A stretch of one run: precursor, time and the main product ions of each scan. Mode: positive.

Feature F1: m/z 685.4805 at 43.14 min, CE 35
279.183 131; 313.304 155; 321.057 202; 325.167 472; 351.282 233; 388.832 133; 403.176 297; 405.033 107; 421.327 87; 429.266 179; 430.228 182; 499.362 676; 563.696 289; 572.598 723; 573.569 1000; 587.422 841; 625.284 598; 649.517 84; 667.882 488

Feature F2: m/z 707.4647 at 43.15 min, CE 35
497.402 23; 521.592 27; 539.509 35; 559.493 20; 577.501 31; 595.515 1000; 609.380 50; 613.702 59; 689.567 30

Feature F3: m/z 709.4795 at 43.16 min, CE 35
325.233 20; 333.386 22; 439.226 37; 460.039 20; 522.440 27; 523.573 46; 560.523 31; 561.442 34; 578.415 30; 579.285 28; 585.262 20; 592.806 54; 595.769 80; 596.537 484; 597.585 1000; 611.527 85; 614.486 28; 615.678 24; 690.139 25; 691.469 28

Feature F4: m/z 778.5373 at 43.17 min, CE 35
245.043 113; 269.791 94; 350.038 55; 365.814 108; 447.327 183; 462.567 129; 500.352 595; 502.170 73; 503.067 99; 508.237 92; 518.461 1000; 535.225 101; 552.386 67; 583.740 117; 588.486 46; 590.160 175; 615.643 67; 618.338 46; 647.562 240; 648.515 110; 656.150 220; 656.883 96; 665.539 82; 666.512 358; 680.426 149; 697.110 116; 699.283 79; 700.579 119; 704.223 67; 712.490 173; 713.105 91; 720.474 89; 742.416 142; 759.024 228; 759.750 186; 760.384 577

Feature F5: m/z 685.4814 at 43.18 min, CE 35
197.206 116; 255.195 342; 261.231 275; 279.707 254; 317.304 333; 345.118 135; 356.085 61; 379.442 148; 405.403 335; 441.331 73; 447.512 142; 501.533 148; 522.391 294; 540.075 131; 544.081 302; 546.502 61; 551.239 163; 573.173 649; 573.810 95; 587.442 684; 599.168 123; 605.740 69; 607.505 148; 625.578 175; 639.173 280; 642.212 447; 644.145 226; 651.415 117; 653.318 190; 654.526 235; 667.395 1000

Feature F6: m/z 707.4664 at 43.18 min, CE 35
511.355 23; 539.447 22; 577.506 42; 595.460 1000; 613.405 95; 675.488 38; 689.670 37

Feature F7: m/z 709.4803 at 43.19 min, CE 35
579.419 25; 596.616 167; 597.482 1000; 611.362 26; 691.504 48

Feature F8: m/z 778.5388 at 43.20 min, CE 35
223.099 85; 251.173 47; 281.150 150; 314.898 61; 331.704 146; 339.091 77; 357.182 182; 386.318 58; 406.727 63; 493.373 69; 500.374 877; 502.107 64; 511.314 91; 518.346 1000; 549.626 83; 553.781 137; 595.200 142; 605.494 206; 615.483 289; 635.708 67; 647.345 104; 665.219 259; 666.098 504; 666.728 120; 678.343 106; 680.529 197; 699.083 48; 711.393 152; 713.216 192; 714.348 144; 733.557 133; 742.923 142; 746.697 91; 759.564 114; 760.535 153; 761.329 111

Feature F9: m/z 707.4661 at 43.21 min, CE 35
317.326 38; 539.334 25; 577.672 37; 595.542 1000; 613.567 84; 689.292 54

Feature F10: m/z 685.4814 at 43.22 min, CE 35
317.255 697; 342.032 383; 349.259 229; 355.107 96; 402.924 261; 404.427 327; 405.193 142; 407.265 262; 430.160 175; 435.125 70; 441.274 187; 444.880 109; 476.236 291; 503.299 212; 548.196 57; 573.591 743; 585.652 131; 587.077 1000; 587.796 646; 606.310 71; 611.008 102; 625.221 176; 627.483 112; 641.376 265; 643.470 245; 666.894 294; 667.512 554; 670.488 132

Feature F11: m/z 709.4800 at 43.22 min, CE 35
317.275 21; 523.460 32; 596.616 272; 597.469 1000; 611.610 29; 690.901 20; 691.555 29

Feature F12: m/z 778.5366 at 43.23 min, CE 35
281.118 64; 283.314 178; 289.237 70; 291.189 66; 330.270 60; 341.097 91; 346.110 80; 370.865 74; 391.364 57; 392.370 55; 401.464 83; 404.127 102; 442.154 181; 469.040 129; 500.251 1000; 501.164 108; 502.768 169; 503.975 84; 505.186 132; 518.288 412; 589.014 94; 590.392 57; 595.444 98; 615.693 163; 633.675 182; 656.699 79; 665.790 347; 680.824 124; 687.491 177; 699.685 284; 711.223 222; 714.328 140; 732.213 64; 759.337 173; 760.253 362; 761.556 74

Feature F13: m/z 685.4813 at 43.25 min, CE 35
195.197 122; 261.129 452; 348.777 122; 375.276 173; 379.421 433; 404.863 1000; 439.935 333; 491.754 195; 573.269 659; 573.957 184; 584.424 393; 587.474 539; 603.827 216; 605.520 202; 610.108 305; 619.798 129; 627.118 734; 667.280 392

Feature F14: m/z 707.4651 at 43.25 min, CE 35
383.336 22; 411.208 21; 429.398 26; 521.523 20; 539.382 52; 573.450 32; 595.551 1000; 609.771 23; 613.510 53; 649.632 25; 689.674 39

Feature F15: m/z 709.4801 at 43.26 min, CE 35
523.593 20; 596.242 90; 597.499 1000; 611.516 22; 691.197 27

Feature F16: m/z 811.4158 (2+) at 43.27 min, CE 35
308.272 58; 439.220 30; 456.285 28; 538.300 32; 665.802 135; 666.586 135; 680.116 740; 680.932 153; 722.448 135; 723.161 134; 727.727 80; 728.616 30; 736.291 928; 737.065 1000; 788.171 318; 788.958 53; 793.191 125; 794.020 79; 801.841 93; 994.404 56; 995.611 29; 1065.515 135; 1066.414 70; 1067.632 24; 1164.607 264; 1165.579 163; 1166.694 46; 1221.606 114; 1222.612 76; 1223.677 33

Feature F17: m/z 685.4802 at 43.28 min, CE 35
267.167 63; 313.064 66; 317.315 64; 335.343 45; 429.311 114; 435.138 60; 455.275 99; 471.133 80; 507.386 30; 512.363 111; 545.592 76; 573.554 1000; 587.574 97; 591.568 85; 607.595 93; 625.584 229; 667.137 442

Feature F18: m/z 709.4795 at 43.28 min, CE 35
523.199 26; 579.576 27; 596.457 138; 597.529 1000; 611.390 29; 691.266 24

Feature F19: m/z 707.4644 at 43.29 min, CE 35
469.685 28; 521.317 20; 559.592 32; 591.866 22; 595.567 1000; 609.510 43; 613.519 25; 675.253 26

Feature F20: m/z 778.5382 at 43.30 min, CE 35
223.976 43; 283.240 208; 355.243 96; 360.268 125; 408.339 209; 453.504 111; 467.560 43; 491.299 131; 500.413 1000; 518.330 473; 553.445 64; 566.534 76; 572.597 74; 595.316 270; 597.774 243; 606.400 80; 618.360 35; 623.283 136; 632.796 84; 657.463 35; 661.746 172; 665.547 458; 666.548 339; 680.161 171; 698.644 78; 700.190 156; 704.085 138; 713.549 179; 716.501 105; 718.562 91; 719.270 48; 733.735 94; 742.124 203; 742.798 207; 759.421 325; 760.420 509

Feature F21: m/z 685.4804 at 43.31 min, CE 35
225.233 90; 252.764 93; 261.174 70; 293.153 127; 299.231 106; 317.297 227; 340.304 219; 389.287 58; 415.388 101; 423.072 229; 441.394 74; 472.997 103; 517.186 117; 520.500 108; 544.453 208; 573.564 1000; 587.405 304; 605.985 199; 610.505 89; 625.355 379; 635.552 144; 648.518 109; 656.029 321; 657.281 54; 667.377 464; 668.119 416

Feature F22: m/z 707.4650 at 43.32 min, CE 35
521.391 33; 539.596 22; 577.253 25; 595.425 1000; 609.621 26; 613.649 54; 689.483 37

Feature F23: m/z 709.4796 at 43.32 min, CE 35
523.608 21; 579.503 28; 596.615 164; 597.496 1000; 611.571 39; 691.412 39

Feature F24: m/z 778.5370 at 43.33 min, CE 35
267.222 115; 281.187 98; 308.025 181; 338.189 99; 342.012 99; 346.230 84; 404.191 70; 445.207 149; 453.216 115; 483.180 125; 494.345 203; 500.418 776; 518.248 1000; 523.328 265; 551.344 96; 559.094 273; 573.635 353; 588.402 124; 595.601 496; 612.392 70; 616.342 132; 664.475 154; 665.425 234; 666.466 734; 673.309 115; 704.740 96; 713.262 81; 718.217 92; 728.126 72; 732.648 87; 734.176 128; 742.160 171; 744.365 160; 746.185 124; 760.345 343; 760.954 123

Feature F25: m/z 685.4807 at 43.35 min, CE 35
233.215 60; 297.162 165; 313.346 64; 334.123 53; 349.332 91; 379.210 234; 398.957 147; 405.234 424; 424.028 57; 442.427 100; 472.269 61; 499.596 244; 555.156 73; 571.361 82; 573.470 1000; 587.466 524; 591.548 394; 606.039 89; 607.077 43; 625.525 452; 627.439 202; 649.127 40; 653.689 217; 667.390 400; 668.046 149

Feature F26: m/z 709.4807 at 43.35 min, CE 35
596.370 126; 597.476 1000; 611.444 36; 691.059 24

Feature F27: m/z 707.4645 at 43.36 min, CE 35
315.378 21; 469.353 22; 559.582 43; 573.474 38; 577.519 36; 595.457 1000; 609.436 42; 613.648 59; 675.461 61; 689.523 29

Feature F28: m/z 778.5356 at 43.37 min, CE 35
359.406 190; 368.384 155; 410.426 66; 441.090 108; 443.901 122; 446.205 468; 494.822 114; 500.337 812; 504.272 63; 505.175 208; 507.350 69; 510.108 53; 517.548 115; 518.282 1000; 520.251 384; 535.507 228; 540.290 85; 548.314 353; 566.679 130; 616.625 88; 620.647 107; 637.570 223; 651.332 63; 661.956 94; 665.529 707; 666.844 546; 679.592 194; 680.472 221; 697.908 63; 698.712 94; 703.517 85; 727.979 61; 732.533 148; 750.209 211; 759.492 535; 760.347 601

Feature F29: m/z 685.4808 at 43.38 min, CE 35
230.229 247; 255.003 133; 333.338 721; 341.022 209; 348.170 159; 391.056 838; 398.299 125; 401.858 138; 403.160 139; 441.521 234; 472.315 295; 476.118 113; 502.453 212; 539.218 316; 572.514 159; 573.686 257; 579.228 170; 582.380 100; 587.639 870; 625.316 151; 628.463 70; 652.852 368; 667.386 506; 668.655 1000

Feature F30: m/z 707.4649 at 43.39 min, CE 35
559.592 36; 573.521 31; 577.391 25; 595.503 1000; 609.489 21; 613.634 46; 689.363 29

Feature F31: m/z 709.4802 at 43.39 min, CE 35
523.505 24; 541.516 22; 579.402 21; 597.385 1000; 611.324 29; 691.462 59

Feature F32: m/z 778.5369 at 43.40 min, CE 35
281.211 258; 282.999 255; 327.247 85; 347.266 140; 357.190 204; 370.852 125; 389.952 176; 431.264 149; 442.308 108; 483.486 152; 487.257 217; 500.515 1000; 518.305 431; 573.690 103; 592.313 90; 595.532 167; 597.565 210; 615.349 170; 625.496 107; 646.389 160; 648.563 301; 649.340 142; 651.390 135; 656.861 335; 665.630 716; 679.603 235; 680.385 166; 700.660 214; 713.341 166; 717.779 94; 729.065 116; 741.813 156; 742.510 233; 754.898 85; 759.436 254; 760.468 549

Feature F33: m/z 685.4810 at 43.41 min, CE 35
242.281 209; 317.311 230; 342.034 67; 374.753 102; 377.689 123; 415.317 73; 423.171 76; 427.374 333; 440.403 187; 475.363 299; 507.294 217; 524.327 55; 525.446 257; 544.293 456; 561.355 80; 573.601 947; 587.426 348; 591.706 123; 612.255 179; 623.756 269; 625.288 256; 627.656 178; 639.424 269; 653.312 1000; 667.116 716; 667.913 41; 668.834 138

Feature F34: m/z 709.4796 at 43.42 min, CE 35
596.435 91; 597.475 1000; 611.481 20; 691.299 31

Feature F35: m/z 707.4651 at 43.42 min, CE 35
397.475 24; 419.435 40; 451.239 29; 469.177 23; 521.234 29; 559.404 25; 573.589 27; 577.716 44; 595.534 1000; 613.637 107; 689.979 37

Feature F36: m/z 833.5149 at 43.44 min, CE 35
317.319 202; 491.704 97; 514.975 77; 553.673 107; 554.995 91; 559.427 116; 573.512 900; 577.254 170; 585.634 83; 597.187 129; 615.593 93; 661.322 136; 677.406 75; 702.375 164; 703.328 178; 721.137 122; 735.630 153; 744.653 103; 746.010 78; 747.334 373; 752.204 162; 758.833 368; 771.294 94; 772.387 189; 773.135 80; 787.321 112; 790.611 123; 797.045 84; 801.291 302; 802.946 96; 808.907 173; 809.993 1000; 810.894 209; 814.395 207; 815.494 502; 817.034 177

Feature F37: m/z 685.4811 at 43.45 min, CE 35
221.242 138; 225.089 139; 317.349 1000; 319.215 654; 335.303 248; 347.080 102; 361.417 414; 392.158 57; 500.886 86; 503.014 154; 505.033 329; 523.222 159; 531.313 436; 555.193 361; 573.385 999; 577.420 103; 587.557 533; 592.210 189; 605.462 152; 621.607 461; 626.710 71; 630.682 199; 641.310 130; 642.862 300; 643.801 565; 667.116 506; 668.559 116; 669.786 425

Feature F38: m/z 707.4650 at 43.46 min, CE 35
317.182 33; 577.526 42; 595.434 1000; 609.570 21; 613.460 34; 689.522 53

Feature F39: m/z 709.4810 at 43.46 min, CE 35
596.517 195; 597.468 1000; 611.479 37; 691.450 33

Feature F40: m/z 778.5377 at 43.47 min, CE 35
281.879 136; 285.262 35; 326.860 64; 351.225 48; 371.185 180; 381.351 44; 444.540 36; 462.502 69; 470.283 73; 495.373 43; 500.374 609; 504.141 60; 518.493 1000; 520.778 173; 554.361 116; 558.920 566; 588.624 107; 595.400 43; 597.572 75; 648.485 69; 656.738 51; 659.669 55; 661.413 101; 665.423 382; 666.475 483; 679.368 43; 680.627 65; 688.208 47; 699.561 126; 700.484 146; 704.569 57; 722.675 117; 727.373 40; 744.663 70; 759.315 189; 760.598 360

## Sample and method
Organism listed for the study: Brassica oleracea var. capitata
Instrument: LTQ-FT (Thermo Fisher Scientific)
Sample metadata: organism: Brassica oleracea var. capitata; cultivar: Satsukiou; tissue: leaf
Study: Comparison of leaf metabolites among cabbage varieties
